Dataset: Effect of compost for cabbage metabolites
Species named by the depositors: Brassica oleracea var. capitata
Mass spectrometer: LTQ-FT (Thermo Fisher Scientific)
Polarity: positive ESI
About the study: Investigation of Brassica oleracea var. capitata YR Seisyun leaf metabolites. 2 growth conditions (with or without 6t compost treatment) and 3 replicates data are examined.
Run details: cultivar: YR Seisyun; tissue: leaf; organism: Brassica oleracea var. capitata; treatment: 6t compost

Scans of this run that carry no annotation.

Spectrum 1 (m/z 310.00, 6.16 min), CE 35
+++ [33-100%] at m/z 246.10	268.03	282.06.
++ [8-33%] at m/z 177.11	202.09	204.07	208.16	244.13	247.03.
+ [0-8%] at m/z 209.31	239.99.

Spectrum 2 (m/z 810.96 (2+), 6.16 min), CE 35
+++ [33-100%] at m/z 680.02	736.54.
++ [8-33%] at m/z 666.07	722.30	737.40	788.08	1164.53	1165.56.
+ [0-8%] at m/z 680.88	723.11	773.40	793.19	1065.45	1221.73.

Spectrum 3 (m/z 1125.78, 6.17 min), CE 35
+++ [33-100%] at m/z 1067.62.
++ [8-33%] at m/z 1107.59.
+ [0-8%] at m/z 996.56	1068.73.

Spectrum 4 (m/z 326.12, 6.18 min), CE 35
+++ [33-100%] at m/z 289.88.
++ [8-33%] at m/z 253.98	260.06	272.10	282.12	289.09.
+ [0-8%] at m/z 145.89	162.87	164.11	248.13	259.15	264.06	269.22	308.01.

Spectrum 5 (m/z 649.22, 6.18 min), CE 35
+++ [33-100%] at m/z 324.62	437.35	602.76.
++ [8-33%] at m/z 271.33.

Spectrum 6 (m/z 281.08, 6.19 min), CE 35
+++ [33-100%] at m/z 217.11.
+ [0-8%] at m/z 152.16.

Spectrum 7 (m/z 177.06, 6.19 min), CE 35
+++ [33-100%] at m/z 133.99.
++ [8-33%] at m/z 61.11.

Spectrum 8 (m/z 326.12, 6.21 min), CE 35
+++ [33-100%] at m/z 289.86.
++ [8-33%] at m/z 162.99	254.11	260.08	272.02	281.95	289.13	308.02.
+ [0-8%] at m/z 146.06	164.08	248.13	259.48	264.11	269.23.

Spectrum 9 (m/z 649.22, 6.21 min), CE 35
+++ [33-100%] at m/z 288.65	325.16	408.22	550.96.
++ [8-33%] at m/z 231.13	328.16.

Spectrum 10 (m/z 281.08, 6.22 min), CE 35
+++ [33-100%] at m/z 217.08.
+ [0-8%] at m/z 152.12.

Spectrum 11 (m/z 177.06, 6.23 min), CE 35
+++ [33-100%] at m/z 134.09.
++ [8-33%] at m/z 61.13.

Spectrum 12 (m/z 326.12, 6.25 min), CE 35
+++ [33-100%] at m/z 269.15	289.95.
++ [8-33%] at m/z 253.99	260.06	268.17	272.03	281.99	289.22	308.11.
+ [0-8%] at m/z 128.17	145.05	162.94	164.07	270.23.

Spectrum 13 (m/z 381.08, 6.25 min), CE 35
+++ [33-100%] at m/z 312.17	313.07.
++ [8-33%] at m/z 219.05	290.53.
+ [0-8%] at m/z 201.10	363.30.

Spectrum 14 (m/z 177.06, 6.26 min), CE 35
+++ [33-100%] at m/z 134.02.
++ [8-33%] at m/z 61.13.

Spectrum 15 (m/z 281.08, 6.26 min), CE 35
+++ [33-100%] at m/z 217.07.
+ [0-8%] at m/z 152.06.

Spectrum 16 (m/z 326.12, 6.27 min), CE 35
+++ [33-100%] at m/z 289.89.
++ [8-33%] at m/z 163.02	254.04	259.89	272.06	282.07	307.88.
+ [0-8%] at m/z 127.11	145.05	146.03	164.01	269.22	288.81.

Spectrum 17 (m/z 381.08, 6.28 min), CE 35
+++ [33-100%] at m/z 312.08	313.07.
++ [8-33%] at m/z 218.99	290.72.

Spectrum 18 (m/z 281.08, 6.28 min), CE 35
+++ [33-100%] at m/z 217.06.
+ [0-8%] at m/z 152.08.

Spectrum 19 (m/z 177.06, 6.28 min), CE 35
+++ [33-100%] at m/z 134.04.
++ [8-33%] at m/z 61.09.

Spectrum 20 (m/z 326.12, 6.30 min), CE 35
+++ [33-100%] at m/z 289.99.
++ [8-33%] at m/z 254.21	259.85	269.23	272.07	282.09	289.24	308.08.
+ [0-8%] at m/z 127.16	145.11	163.10	164.10	268.32	270.27.

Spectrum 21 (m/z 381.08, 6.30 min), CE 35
+++ [33-100%] at m/z 312.05	313.06.
++ [8-33%] at m/z 219.00	290.88.

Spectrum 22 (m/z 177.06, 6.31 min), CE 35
+++ [33-100%] at m/z 134.05.
++ [8-33%] at m/z 61.20.

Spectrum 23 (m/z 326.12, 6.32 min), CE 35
+++ [33-100%] at m/z 269.12	289.97.
++ [8-33%] at m/z 259.97	268.11	270.17	272.11	282.03	289.22	308.11.
+ [0-8%] at m/z 127.11	128.14	162.94	254.06	259.20.

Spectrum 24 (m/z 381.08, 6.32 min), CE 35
+++ [33-100%] at m/z 312.03	313.06.
++ [8-33%] at m/z 219.04.
+ [0-8%] at m/z 201.10.

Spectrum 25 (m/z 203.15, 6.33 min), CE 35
+++ [33-100%] at m/z 88.19	116.15	158.13	172.13.
++ [8-33%] at m/z 115.20	133.07.
+ [0-8%] at m/z 70.20	185.13.

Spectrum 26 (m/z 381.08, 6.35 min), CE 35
+++ [33-100%] at m/z 313.08.
++ [8-33%] at m/z 219.12	312.06.
+ [0-8%] at m/z 201.08	290.89.

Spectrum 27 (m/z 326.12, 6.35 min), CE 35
+++ [33-100%] at m/z 269.21	289.81.
++ [8-33%] at m/z 162.93	259.79	268.20	270.25	272.14	282.04	308.05.
+ [0-8%] at m/z 128.20	164.13	254.06	288.69.

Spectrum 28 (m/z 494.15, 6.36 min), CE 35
+++ [33-100%] at m/z 152.07.
++ [8-33%] at m/z 313.68	331.79.
+ [0-8%] at m/z 475.90.

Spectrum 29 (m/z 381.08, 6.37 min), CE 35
+++ [33-100%] at m/z 201.08	218.97	313.05.
++ [8-33%] at m/z 311.92.

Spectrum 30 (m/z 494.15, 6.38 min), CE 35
+++ [33-100%] at m/z 152.08.
++ [8-33%] at m/z 313.73.
+ [0-8%] at m/z 331.83.
